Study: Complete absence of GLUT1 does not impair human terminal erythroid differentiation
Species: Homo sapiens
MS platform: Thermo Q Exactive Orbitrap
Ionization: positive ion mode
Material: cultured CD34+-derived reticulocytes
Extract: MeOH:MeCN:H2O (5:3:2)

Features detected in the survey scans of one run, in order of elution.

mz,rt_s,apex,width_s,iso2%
582.1570,56,6.1e4,14,-
159.1379,56,2.8e4,51,-
176.0342,56,2.5e4,9,-
446.1196,56,1.4e4,5,-
404.0886,56,1.4e4,4,-
103.0871,56,1.2e4,4,-
660.1722,57,1.8e4,7,-
324.0810,57,1.1e5,10,-
212.0552,57,9.5e4,10,-
240.0499,57,5.4e4,9,-
125.9643,57,1.9e4,49,-
90.0089,57,1.8e4,5,-
374.9879,57,1.8e4,11,-
222.0394,57,1.8e4,10,-
188.5015,57,1.6e4,8,-
598.1311,57,1.6e4,5,-
742.1944,57,1.2e4,3,-
610.1837,57,1.2e4,3,-
420.9931,57,1.1e4,7,-
194.0447,58,1.2e5,9,-
665.1276,58,8.2e4,8,-
88.0844,58,4.8e4,58,-
388.1146,58,3.4e4,5,-
411.9724,58,3.0e4,12,-
103.0758,58,2.3e4,56,-
138.0186,58,2.2e4,11,-
687.1099,58,1.6e4,7,-
293.1742,58,1.2e4,5,-
150.0550,58,1.1e4,12,-
189.5207,59,3.9e4,9,-
277.0743,59,3.0e4,9,-
101.0238,59,2.5e4,11,-
139.0501,59,1.2e4,9,-
130.1227,59,1.1e4,49,-
78.9980,59,1.3e4,38,-
181.5319,59,1.2e4,8,-
86.0971,60,2.1e5,15,-
375.9957,60,4.9e4,10,-
436.3416,60,1.9e4,50,-
416.9989,60,1.3e4,6,-
195.0480,60,1.2e4,6,-
305.0693,60,1.0e5,9,-
197.5068,60,3.8e4,10,-
166.0499,60,2.9e4,10,-
392.0397,60,1.8e4,9,-
168.0655,60,1.6e4,34,-
280.1621,60,1.2e4,4,-
188.1154,60,9.2e4,4,-
294.1542,60,6.4e4,7,-
276.1438,60,3.7e4,8,-
260.1966,60,3.7e4,3,-
149.1324,60,3.4e4,62,-
375.2232,60,3.2e4,3,-
281.0506,60,2.8e4,59,-
259.0639,60,1.8e4,10,-
237.0865,60,1.7e4,8,-
145.1042,60,1.6e4,51,-
165.1129,60,1.6e4,4,-
606.0838,60,1.6e4,17,-
180.5154,60,1.5e4,7,-
473.9729,60,1.3e4,7,-
331.2836,60,1.3e4,4,-
667.1755,60,1.2e4,41,-
210.1123,60,1.1e4,12,-
410.1587,60,1.1e4,4,-
241.2159,60,1.1e4,2,-
101.0966,61,1.7e5,59,-
73.0656,61,1.6e5,59,-
275.1062,61,7.7e4,63,-
204.0865,61,7.0e4,26,-
199.1803,61,3.6e4,63,-
209.0150,61,3.2e4,9,-
388.0221,61,2.0e4,16,-
609.0914,61,2.0e4,29,-
375.1139,61,1.7e4,2,-
404.1117,61,1.6e4,2,-
298.0812,61,1.4e4,46,-
446.1197,61,1.4e4,40,-
199.1691,61,1.3e4,39,-
429.0399,61,1.2e4,5,-
325.0844,61,1.2e4,6,-
589.0437,61,1.1e4,15,-
84.0815,61,1.4e5,60,-
84.0563,61,6.5e4,42,-
352.0446,61,1.3e4,3,-
228.0864,61,1.1e4,2,-
141.0658,61,1.1e4,27,-
217.1057,61,1.0e4,10,-
424.1379,62,1.7e4,3,-
174.1124,62,1.7e4,10,-
187.0575,62,1.5e4,9,-
103.0394,62,1.2e4,9,-
194.1174,62,5.5e4,10,-
99.0142,62,4.0e4,12,-
233.1130,62,3.0e4,6,-
185.0419,62,2.1e4,14,-
161.0808,62,2.1e4,7,-
233.0917,62,1.8e4,6,-
96.0449,62,1.4e4,45,-
115.0505,62,1.2e4,38,-
106.0503,62,9.3e3,9,-
75.0561,63,6.5e4,46,-
141.0851,63,2.6e4,39,-
192.0513,63,1.5e4,13,-
351.0405,63,8.8e4,7,-
218.1385,63,4.4e4,6,-
175.0865,63,2.2e4,10,-
135.0680,63,1.9e4,4,-
154.9416,63,1.1e4,25,-
186.1851,63,9.7e3,7,-
203.0813,64,4.7e4,8,-
195.1240,64,2.6e4,12,-
87.5063,64,1.4e4,11,-
136.0869,64,1.1e4,5,-
162.0582,64,9.9e3,4,-
96.0562,64,1.5e4,36,-
194.9404,64,9.7e3,5,-
87.0047,65,2.5e5,52,-
85.0767,65,1.6e5,58,-
75.0269,65,5.7e4,16,-
87.0923,65,4.5e4,45,-
117.0661,65,3.7e4,42,-
126.1027,65,3.4e4,31,-
111.0920,65,3.1e4,44,-
97.0402,65,1.5e4,47,-
102.0999,65,1.3e4,38,-
159.0835,65,1.1e4,11,-
198.0759,65,1.1e4,3,-
142.0975,65,1.0e4,8,-
83.0395,65,9.7e3,8,-
116.0529,65,1.0e5,13,-
221.0918,65,6.3e4,8,-
122.0715,65,4.4e4,35,-
584.0882,65,1.6e4,28,-
109.0652,65,1.0e4,3,-
444.0310,65,1.0e4,9,-
196.1542,65,9.7e3,6,-
173.0783,66,8.8e4,22,-
151.0964,66,7.7e4,10,-
99.0141,66,4.9e4,3,-
100.0636,66,4.6e4,29,-
72.0690,66,3.2e4,36,-
85.0403,66,3.0e4,35,-
630.0703,66,2.8e4,27,-
197.1032,66,2.1e4,39,-
115.0756,66,2.0e4,46,-
232.9799,66,1.9e4,8,-
93.0372,66,1.8e4,9,-
144.1018,66,1.6e4,49,-
90.0090,66,1.5e4,23,-
84.0644,66,1.4e4,43,-
177.9577,66,1.1e4,13,-
138.9953,66,1.1e4,8,-
129.9345,66,1.0e4,35,-
71.5303,66,9.9e3,6,-
217.9562,66,9.5e3,4,-
163.9979,66,9.3e3,6,-
103.0871,67,1.5e4,29,-
241.2159,67,1.2e4,33,-
99.0142,68,4.9e4,6,-
145.0351,68,1.4e4,41,-
103.0394,68,8.4e3,5,-
608.0881,68,9.9e4,25,-
179.0926,68,6.8e4,41,-
405.0090,68,6.0e4,29,-
186.0759,68,2.1e4,29,-
290.1342,68,2.0e4,13,-
137.0822,68,1.5e4,28,-
110.5221,68,1.2e4,8,-
111.9848,68,1.1e4,11,-
151.0755,68,9.5e3,7,-
91.0281,68,9.2e3,5,-
116.9765,68,9.1e3,16,-
207.9852,68,8.8e3,4,-
180.9896,68,8.7e3,9,-
68.0504,68,8.1e3,13,-
71.0500,68,8.0e3,3,-
99.0558,69,1.4e5,45,-
98.0718,69,6.7e4,58,-
96.5153,69,2.1e4,46,-
82.0658,69,1.1e4,44,-
215.9116,69,9.3e3,8,-
206.0666,69,1.3e4,38,-
197.0596,69,1.1e4,8,-
324.2164,69,9.2e3,4,-
197.1535,69,8.7e3,6,-
113.0906,69,8.4e3,3,-
97.0100,69,8.0e3,13,-
103.0506,70,8.9e3,16,-
363.0404,71,1.3e4,4,-
429.0881,71,8.6e3,15,-
140.9855,71,8.9e3,4,-
87.5063,72,1.4e4,5,-
119.0817,72,1.1e4,27,-
259.0211,72,7.8e3,6,-
112.9562,72,2.5e4,55,-
109.0764,72,1.6e4,51,-
155.0814,72,7.3e3,3,-
88.1127,73,9.3e3,11,-
163.0752,73,9.0e3,32,-
